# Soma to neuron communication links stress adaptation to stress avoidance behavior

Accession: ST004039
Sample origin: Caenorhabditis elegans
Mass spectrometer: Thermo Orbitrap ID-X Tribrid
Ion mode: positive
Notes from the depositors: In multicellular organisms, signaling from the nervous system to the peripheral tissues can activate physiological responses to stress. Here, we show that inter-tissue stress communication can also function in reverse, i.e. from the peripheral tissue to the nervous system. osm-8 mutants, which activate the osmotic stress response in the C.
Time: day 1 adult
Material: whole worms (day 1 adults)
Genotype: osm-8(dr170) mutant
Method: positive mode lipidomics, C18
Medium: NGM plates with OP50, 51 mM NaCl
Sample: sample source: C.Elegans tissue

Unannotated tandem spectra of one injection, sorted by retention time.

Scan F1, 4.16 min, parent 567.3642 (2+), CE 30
123.117 ... 29;
202.107 ... 38;
285.183 ... 9;
425.778 ... 17;
426.271 ... 29;
426.775 ... 9;
526.326 ... 52;
526.826 ... 43;
527.329 ... 11;
567.365 ... 100

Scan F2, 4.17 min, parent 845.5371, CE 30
100.895 ... 2;
100.903 ... 1;
104.107 ... 2;
184.073 ... 100;
185.077 ... 2;
378.446 ... 1;
399.399 ... 1;
521.380 ... 1;
758.461 ... 3;
778.770 ... 1

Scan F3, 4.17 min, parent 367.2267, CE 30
54.043 ... 27;
367.225 ... 100

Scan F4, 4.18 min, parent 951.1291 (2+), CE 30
166.159 ... 9;
184.170 ... 36;
202.107 ... 9;
385.270 ... 13;
658.942 ... 8;
800.536 ... 18;
801.034 ... 12;
951.129 ... 100;
1434.907 ... 9;
1718.091 ... 9

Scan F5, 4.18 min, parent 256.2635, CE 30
55.891 ... 7;
239.227 ... 7;
243.993 ... 8;
256.263 ... 100

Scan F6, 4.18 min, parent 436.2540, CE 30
67.129 ... 100;
73.438 ... 85;
195.720 ... 77;
230.465 ... 76;
260.119 ... 86;
288.572 ... 80;
333.076 ... 81

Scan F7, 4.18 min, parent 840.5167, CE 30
104.106 ... 1;
125.000 ... 2;
184.073 ... 100;
185.076 ... 2;
840.528 ... 4

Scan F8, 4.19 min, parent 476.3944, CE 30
59.061 ... 61;
88.112 ... 71;
99.044 ... 64;
123.117 ... 94;
145.018 ... 49;
202.107 ... 100;
284.686 ... 75;
295.082 ... 56

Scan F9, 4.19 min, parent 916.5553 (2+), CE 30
184.073 ... 100;
202.107 ... 7;
284.187 ... 4;
285.182 ... 4;
485.285 ... 5;
517.355 ... 6;
598.300 ... 7;
599.313 ... 4;
617.905 ... 5;
916.550 ... 25

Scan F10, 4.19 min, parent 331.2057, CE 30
77.051 ... 84;
89.019 ... 67;
169.087 ... 100;
331.204 ... 85

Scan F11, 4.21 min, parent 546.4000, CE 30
80.314 ... 39;
88.112 ... 100;
88.492 ... 47;
93.469 ... 48;
136.631 ... 45;
154.745 ... 45;
263.868 ... 55

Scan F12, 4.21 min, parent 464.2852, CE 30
74.097 ... 75;
88.112 ... 100;
97.065 ... 77;
99.043 ... 67;
99.105 ... 70;
313.067 ... 54

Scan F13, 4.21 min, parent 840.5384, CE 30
125.000 ... 2;
184.073 ... 100;
185.077 ... 2

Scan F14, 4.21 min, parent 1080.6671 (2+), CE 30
166.159 ... 14;
184.169 ... 23;
202.108 ... 14;
216.123 ... 39;
285.181 ... 20;
298.203 ... 14;
385.271 ... 12;
930.078 ... 9;
973.610 ... 9;
1080.669 ... 100

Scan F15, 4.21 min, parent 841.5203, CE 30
104.107 ... 1;
125.000 ... 2;
184.073 ... 100;
185.076 ... 9;
841.521 ... 1

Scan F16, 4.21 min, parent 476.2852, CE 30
59.060 ... 57;
69.879 ... 44;
88.112 ... 100;
98.088 ... 45;
109.852 ... 46;
123.117 ... 59;
202.107 ... 63;
224.244 ... 40;
244.802 ... 49;
285.183 ... 51

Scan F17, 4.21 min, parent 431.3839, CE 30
58.984 ... 60;
59.060 ... 100;
71.085 ... 67;
88.112 ... 98;
97.065 ... 59;
220.948 ... 61;
262.001 ... 71

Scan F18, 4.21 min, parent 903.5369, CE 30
166.159 ... 12;
184.073 ... 100;
185.077 ... 7;
214.070 ... 5;
298.203 ... 7;
675.461 ... 4;
865.564 ... 24

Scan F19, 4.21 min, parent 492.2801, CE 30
59.060 ... 100;
62.004 ... 48;
67.985 ... 47;
88.112 ... 61;
103.026 ... 55;
113.987 ... 51;
115.141 ... 46;
188.850 ... 62

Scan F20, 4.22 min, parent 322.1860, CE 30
62.892 ... 100;
138.307 ... 85;
159.451 ... 99;
160.531 ... 83;
274.001 ... 91

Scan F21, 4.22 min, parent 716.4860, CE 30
86.097 ... 2;
88.945 ... 2;
89.059 ... 3;
98.029 ... 2;
133.086 ... 4;
184.043 ... 2;
184.073 ... 100;
185.075 ... 2;
716.482 ... 3

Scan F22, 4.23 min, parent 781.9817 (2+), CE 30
184.073 ... 25;
202.107 ... 24;
216.123 ... 100;
285.182 ... 17;
298.201 ... 23;
391.744 ... 20;
533.334 ... 18;
674.923 ... 18;
675.423 ... 19;
781.983 ... 51

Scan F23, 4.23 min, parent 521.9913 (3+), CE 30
202.108 ... 32;
216.123 ... 100;
284.684 ... 38;
285.184 ... 19;
391.742 ... 44;
450.285 ... 32;
450.622 ... 26;
485.287 ... 21;
521.994 ... 21;
699.410 ... 27

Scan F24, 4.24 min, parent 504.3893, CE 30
85.021 ... 42;
88.112 ... 100;
118.132 ... 43;
131.070 ... 90;
153.919 ... 38;
339.288 ... 86;
461.262 ... 52;
469.355 ... 50

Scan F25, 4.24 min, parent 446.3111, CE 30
74.983 ... 22;
88.112 ... 100;
102.127 ... 30;
171.147 ... 22

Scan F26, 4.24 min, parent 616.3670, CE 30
88.112 ... 32;
89.059 ... 36;
119.085 ... 100;
133.086 ... 27;
313.725 ... 31;
362.735 ... 28

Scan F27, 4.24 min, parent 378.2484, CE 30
57.033 ... 50;
74.096 ... 79;
97.065 ... 100;
99.044 ... 81;
101.059 ... 63;
111.080 ... 67;
113.061 ... 47;
113.126 ... 41;
184.073 ... 84

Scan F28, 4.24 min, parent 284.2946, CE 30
58.864 ... 11;
71.845 ... 9;
87.250 ... 10;
94.443 ... 11;
125.190 ... 10;
195.258 ... 11;
284.295 ... 100

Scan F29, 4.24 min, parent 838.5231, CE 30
125.000 ... 2;
184.073 ... 100;
185.078 ... 2;
186.079 ... 2;
491.004 ... 2;
655.451 ... 4;
710.732 ... 2;
779.446 ... 2;
838.532 ... 5

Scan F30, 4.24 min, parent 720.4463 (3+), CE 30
184.073 ... 100;
202.108 ... 20;
216.123 ... 25;
476.822 ... 7;
485.286 ... 8;
582.708 ... 7;
649.404 ... 8;
649.738 ... 8;
720.448 ... 60;
932.066 ... 11

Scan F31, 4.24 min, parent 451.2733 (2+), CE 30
106.395 ... 65;
123.117 ... 100;
169.891 ... 74;
315.070 ... 67;
354.585 ... 65;
699.411 ... 72

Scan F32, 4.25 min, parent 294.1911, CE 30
81.331 ... 100;
89.214 ... 99;
97.065 ... 92;
97.166 ... 94;
114.337 ... 90;
136.944 ... 94;
166.468 ... 100

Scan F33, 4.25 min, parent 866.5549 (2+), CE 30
166.159 ... 13;
184.073 ... 13;
184.169 ... 35;
202.107 ... 16;
216.123 ... 43;
285.181 ... 14;
298.201 ... 14;
617.906 ... 11;
759.496 ... 12;
866.556 ... 100

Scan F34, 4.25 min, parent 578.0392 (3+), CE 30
202.108 ... 40;
216.123 ... 61;
284.683 ... 34;
285.183 ... 24;
334.727 ... 28;
391.742 ... 34;
485.285 ... 25;
506.667 ... 31;
507.001 ... 33;
578.041 ... 100

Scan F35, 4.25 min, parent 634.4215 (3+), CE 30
184.073 ... 97;
184.170 ... 23;
202.107 ... 17;
334.730 ... 16;
375.767 ... 22;
476.318 ... 35;
476.819 ... 15;
534.362 ... 15;
634.419 ... 100;
868.559 ... 23

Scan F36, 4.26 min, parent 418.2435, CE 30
88.112 ... 100;
89.050 ... 46;
97.064 ... 61;
113.059 ... 48;
119.027 ... 47;
137.096 ... 63

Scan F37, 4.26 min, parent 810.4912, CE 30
86.096 ... 4;
102.091 ... 4;
184.073 ... 100;
627.460 ... 6

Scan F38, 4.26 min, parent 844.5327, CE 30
125.000 ... 2;
154.951 ... 1;
184.073 ... 100;
185.077 ... 5;
215.961 ... 2;
464.304 ... 1;
708.600 ... 1

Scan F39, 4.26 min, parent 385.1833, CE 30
88.112 ... 59;
97.065 ... 89;
109.064 ... 60;
123.042 ... 89;
137.058 ... 55;
184.074 ... 100

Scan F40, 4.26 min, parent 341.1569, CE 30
56.994 ... 53;
97.064 ... 92;
121.101 ... 57;
209.078 ... 68;
218.811 ... 61;
341.153 ... 100

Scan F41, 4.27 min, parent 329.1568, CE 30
84.898 ... 81;
123.079 ... 100;
255.121 ... 95

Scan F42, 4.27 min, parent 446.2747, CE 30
87.870 ... 31;
88.112 ... 100;
297.281 ... 28;
436.330 ... 29

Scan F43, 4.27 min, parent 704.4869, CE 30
86.096 ... 3;
135.010 ... 2;
184.052 ... 3;
184.073 ... 100;
185.076 ... 5;
247.168 ... 2;
704.493 ... 3

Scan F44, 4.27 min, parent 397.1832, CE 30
189.126 ... 100;
255.823 ... 83;
319.095 ... 95;
358.845 ... 89

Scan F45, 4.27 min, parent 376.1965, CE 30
56.057 ... 47;
59.060 ... 56;
88.112 ... 75;
99.044 ... 100;
116.108 ... 44;
123.080 ... 47;
296.268 ... 57

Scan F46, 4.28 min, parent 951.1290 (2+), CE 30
166.159 ... 16;
184.169 ... 64;
202.107 ... 16;
285.181 ... 15;
385.269 ... 17;
759.495 ... 13;
759.997 ... 13;
800.534 ... 19;
801.035 ... 20;
951.127 ... 100

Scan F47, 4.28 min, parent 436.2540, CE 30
87.084 ... 49;
90.638 ... 55;
99.044 ... 72;
99.499 ... 47;
135.203 ... 61;
149.023 ... 100;
433.628 ... 60

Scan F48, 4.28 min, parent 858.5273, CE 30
125.000 ... 2;
184.073 ... 100;
185.077 ... 3;
407.198 ... 1;
631.652 ... 1;
675.457 ... 3

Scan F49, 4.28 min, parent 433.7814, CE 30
59.060 ... 89;
88.112 ... 100;
97.064 ... 62;
123.080 ... 42;
123.117 ... 68;
143.095 ... 46;
154.988 ... 39;
202.107 ... 66;
325.777 ... 37

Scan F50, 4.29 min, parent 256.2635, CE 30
111.044 ... 11;
179.106 ... 9;
194.010 ... 11;
256.263 ... 100

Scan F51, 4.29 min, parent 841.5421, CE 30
102.988 ... 1;
125.000 ... 3;
184.073 ... 100;
185.076 ... 9;
232.276 ... 1;
544.411 ... 1;
841.536 ... 2

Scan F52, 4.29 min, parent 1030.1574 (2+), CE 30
166.159 ... 9;
184.170 ... 14;
202.108 ... 12;
216.122 ... 27;
385.270 ... 8;
696.937 ... 8;
923.099 ... 8;
923.603 ... 10;
1030.157 ... 100;
1592.958 ... 7

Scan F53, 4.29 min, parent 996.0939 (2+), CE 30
166.159 ... 20;
184.073 ... 13;
202.108 ... 21;
216.123 ... 100;
298.202 ... 26;
499.303 ... 15;
888.536 ... 12;
996.091 ... 78;
1692.988 ... 19;
1693.986 ... 14

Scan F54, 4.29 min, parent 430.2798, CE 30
84.849 ... 34;
88.112 ... 100;
105.791 ... 33;
120.294 ... 32;
311.294 ... 50

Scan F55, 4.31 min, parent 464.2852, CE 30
88.112 ... 100;
96.494 ... 56;
97.013 ... 47;
102.127 ... 52

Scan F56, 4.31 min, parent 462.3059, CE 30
59.060 ... 56;
88.112 ... 100;
97.065 ... 49;
102.127 ... 65;
177.153 ... 44;
184.075 ... 39;
281.841 ... 43;
439.303 ... 42

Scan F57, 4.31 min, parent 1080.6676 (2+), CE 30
166.160 ... 16;
184.170 ... 27;
202.107 ... 14;
216.123 ... 31;
285.182 ... 15;
298.201 ... 10;
367.260 ... 7;
385.267 ... 7;
873.065 ... 8;
1080.663 ... 100

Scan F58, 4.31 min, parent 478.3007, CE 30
53.977 ... 47;
59.060 ... 92;
70.045 ... 40;
80.054 ... 41;
88.112 ... 100;
97.065 ... 63;
124.142 ... 39

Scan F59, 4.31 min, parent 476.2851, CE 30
59.060 ... 39;
76.203 ... 39;
88.112 ... 100

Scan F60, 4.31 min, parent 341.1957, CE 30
97.065 ... 95;
183.164 ... 68;
195.939 ... 57;
209.078 ... 100;
341.199 ... 74

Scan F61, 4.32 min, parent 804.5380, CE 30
86.097 ... 3;
125.000 ... 2;
133.084 ... 1;
184.052 ... 4;
184.073 ... 100;
185.076 ... 3;
248.838 ... 2;
405.696 ... 2;
436.298 ... 2

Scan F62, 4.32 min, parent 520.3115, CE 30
59.060 ... 61;
76.918 ... 40;
88.112 ... 100;
100.027 ... 37;
146.839 ... 42;
193.885 ... 36;
484.372 ... 46

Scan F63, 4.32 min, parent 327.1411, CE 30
67.026 ... 80;
72.029 ... 85;
101.061 ... 90;
123.042 ... 94;
137.132 ... 97;
145.035 ... 100;
211.162 ... 98

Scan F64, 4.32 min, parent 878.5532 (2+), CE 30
176.389 ... 4;
184.073 ... 100;
185.076 ... 5;
240.995 ... 4;
268.574 ... 4;
342.267 ... 4;
695.470 ... 5;
819.460 ... 6;
878.552 ... 8;
1110.009 ... 4

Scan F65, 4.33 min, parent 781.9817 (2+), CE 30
184.073 ... 50;
202.107 ... 35;
216.123 ... 99;
285.181 ... 30;
298.201 ... 52;
533.333 ... 30;
574.371 ... 28;
674.922 ... 38;
675.423 ... 25;
781.982 ... 100

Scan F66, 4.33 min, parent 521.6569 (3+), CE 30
165.094 ... 29;
202.107 ... 72;
216.124 ... 100;
284.684 ... 68;
391.745 ... 72;
450.285 ... 54;
450.619 ... 82;
485.277 ... 35;
699.419 ... 52;
1140.191 ... 35

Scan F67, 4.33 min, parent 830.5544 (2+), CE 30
184.073 ... 100;
185.076 ... 3;
186.078 ... 1;
202.107 ... 1;
216.123 ... 2;
533.329 ... 1;
567.359 ... 1;
812.532 ... 2;
830.555 ... 11

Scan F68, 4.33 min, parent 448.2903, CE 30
53.213 ... 17;
88.112 ... 100;
88.838 ... 20;
127.074 ... 19;
128.489 ... 19;
129.179 ... 18;
153.090 ... 18

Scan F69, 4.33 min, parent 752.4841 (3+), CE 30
166.159 ... 10;
184.073 ... 71;
202.107 ... 27;
216.123 ... 36;
312.715 ... 23;
341.244 ... 12;
485.285 ... 12;
681.110 ... 14;
752.486 ... 100;
979.129 ... 10

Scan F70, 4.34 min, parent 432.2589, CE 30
75.296 ... 23;
88.112 ... 100;
119.086 ... 28;
126.983 ... 21

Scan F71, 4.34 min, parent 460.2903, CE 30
58.915 ... 31;
88.112 ... 91;
119.086 ... 100;
176.850 ... 36;
219.852 ... 36;
247.160 ... 34;
264.848 ... 35;
404.207 ... 47;
427.157 ... 34

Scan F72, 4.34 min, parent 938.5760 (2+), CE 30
166.160 ... 24;
184.074 ... 76;
202.109 ... 37;
216.123 ... 45;
246.134 ... 51;
285.182 ... 50;
328.212 ... 26;
831.524 ... 18;
832.028 ... 18;
938.572 ... 100

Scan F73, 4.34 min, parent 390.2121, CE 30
88.112 ... 100;
109.065 ... 52;
149.024 ... 86;
184.073 ... 100;
257.187 ... 40

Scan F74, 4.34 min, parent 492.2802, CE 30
59.060 ... 48;
70.039 ... 42;
77.896 ... 40;
88.112 ... 100;
101.998 ... 44;
114.855 ... 42;
242.060 ... 44;
467.843 ... 40

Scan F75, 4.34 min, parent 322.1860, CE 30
51.308 ... 85;
62.078 ... 84;
78.356 ... 100;
81.161 ... 86;
152.345 ... 99;
253.036 ... 92

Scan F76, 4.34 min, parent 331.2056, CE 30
59.060 ... 33;
177.937 ... 18;
193.963 ... 20;
245.275 ... 18;
249.153 ... 18;
266.992 ... 20;
331.203 ... 100

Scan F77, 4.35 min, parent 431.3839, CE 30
59.060 ... 62;
88.112 ... 100;
97.065 ... 41;
207.117 ... 35

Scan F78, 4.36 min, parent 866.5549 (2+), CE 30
184.073 ... 100;
185.076 ... 5;
186.354 ... 3;
216.124 ... 4;
263.805 ... 3;
391.457 ... 3;
683.478 ... 13;
759.483 ... 5;
866.548 ... 24;
993.176 ... 3

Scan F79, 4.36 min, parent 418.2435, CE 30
69.956 ... 26;
88.112 ... 100;
99.044 ... 33;
106.557 ... 26;
156.676 ... 29;
252.461 ... 31

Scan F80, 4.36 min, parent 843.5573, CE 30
125.000 ... 2;
164.078 ... 1;
184.051 ... 3;
184.073 ... 100;
185.077 ... 12;
297.367 ... 1;
440.531 ... 1;
503.454 ... 2;
691.818 ... 2;
843.548 ... 3

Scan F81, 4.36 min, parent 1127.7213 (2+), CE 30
166.159 ... 38;
202.108 ... 23;
216.123 ... 31;
285.182 ... 24;
298.202 ... 23;
341.248 ... 17;
423.322 ... 29;
567.365 ... 18;
920.613 ... 19;
1127.729 ... 100

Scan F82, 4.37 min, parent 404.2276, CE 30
58.890 ... 32;
84.085 ... 30;
88.112 ... 100;
99.044 ... 51;
113.060 ... 34;
115.075 ... 36;
138.843 ... 31;
162.023 ... 39;
198.937 ... 35;
313.203 ... 35

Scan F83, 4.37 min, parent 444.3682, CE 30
59.060 ... 100;
88.112 ... 84;
102.127 ... 53;
157.049 ... 79;
359.253 ... 29

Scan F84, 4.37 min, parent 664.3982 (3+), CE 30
184.073 ... 100;
202.108 ... 9;
216.123 ... 19;
285.182 ... 7;
360.167 ... 5;
426.272 ... 6;
552.338 ... 5;
592.688 ... 5;
593.026 ... 8;
664.406 ... 19

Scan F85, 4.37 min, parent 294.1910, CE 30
84.980 ... 83;
107.898 ... 96;
130.961 ... 89;
138.864 ... 93;
153.928 ... 86;
154.888 ... 77;
173.007 ... 81;
202.981 ... 92;
225.918 ... 78;
236.798 ... 100

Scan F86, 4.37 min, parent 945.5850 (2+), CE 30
166.159 ... 11;
216.123 ... 57;
285.180 ... 11;
298.203 ... 21;
413.760 ... 11;
499.299 ... 11;
555.345 ... 11;
838.522 ... 12;
945.583 ... 100;
1026.610 ... 11

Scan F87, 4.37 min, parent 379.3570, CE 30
97.065 ... 47;
99.044 ... 63;
184.073 ... 100;
286.047 ... 43;
304.676 ... 45;
342.008 ... 51

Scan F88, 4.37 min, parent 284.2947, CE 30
56.412 ... 10;
66.062 ... 10;
104.293 ... 11;
176.489 ... 10;
198.795 ... 11;
284.295 ... 100

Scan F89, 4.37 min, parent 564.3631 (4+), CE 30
155.856 ... 31;
173.080 ... 56;
312.714 ... 61;
368.043 ... 30;
426.266 ... 32;
511.086 ... 61;
564.368 ... 100;
679.637 ... 36;
760.263 ... 33;
963.391 ... 36

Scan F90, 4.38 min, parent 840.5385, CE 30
104.107 ... 1;
125.000 ... 2;
184.073 ... 100;
185.077 ... 3;
213.186 ... 1;
545.133 ... 1;
657.459 ... 2;
840.535 ... 3

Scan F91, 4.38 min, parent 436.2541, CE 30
50.074 ... 59;
59.061 ... 78;
80.960 ... 72;
100.980 ... 75;
149.024 ... 100;
297.793 ... 70;
389.962 ... 67

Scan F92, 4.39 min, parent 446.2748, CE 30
54.318 ... 24;
70.387 ... 22;
88.112 ... 100;
100.368 ... 22;
102.127 ... 34;
108.985 ... 21

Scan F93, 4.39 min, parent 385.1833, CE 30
88.112 ... 61;
95.086 ... 40;
97.065 ... 100;
99.980 ... 42;
109.064 ... 60;
123.042 ... 45;
241.770 ... 48;
265.901 ... 42

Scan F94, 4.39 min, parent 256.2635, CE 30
91.982 ... 9;
111.044 ... 10;
133.121 ... 8;
176.143 ... 9;
256.263 ... 100

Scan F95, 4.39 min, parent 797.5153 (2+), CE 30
184.053 ... 4;
184.073 ... 100;
185.076 ... 8;
345.642 ... 3;
456.580 ... 3;
773.214 ... 3;
779.024 ... 6;
779.520 ... 5;
797.525 ... 6;
1029.705 ... 3

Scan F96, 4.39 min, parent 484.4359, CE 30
63.174 ... 55;
81.699 ... 62;
88.112 ... 100;
96.483 ... 51;
114.287 ... 57;
199.329 ... 66;
281.734 ... 57;
368.564 ... 58;
484.436 ... 69

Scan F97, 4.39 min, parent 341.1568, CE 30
63.061 ... 65;
74.952 ... 57;
109.062 ... 61;
203.993 ... 60;
341.156 ... 100

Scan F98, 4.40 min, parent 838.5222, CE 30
125.000 ... 3;
184.073 ... 100;
185.077 ... 4;
206.776 ... 1;
411.692 ... 1;
655.452 ... 4;
838.524 ... 5

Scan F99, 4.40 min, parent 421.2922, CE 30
52.897 ... 9;
59.060 ... 26;
197.042 ... 16;
265.176 ... 13;
309.168 ... 25;
421.295 ... 100

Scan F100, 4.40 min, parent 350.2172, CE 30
58.929 ... 100;
61.015 ... 89;
133.122 ... 89;
345.844 ... 90
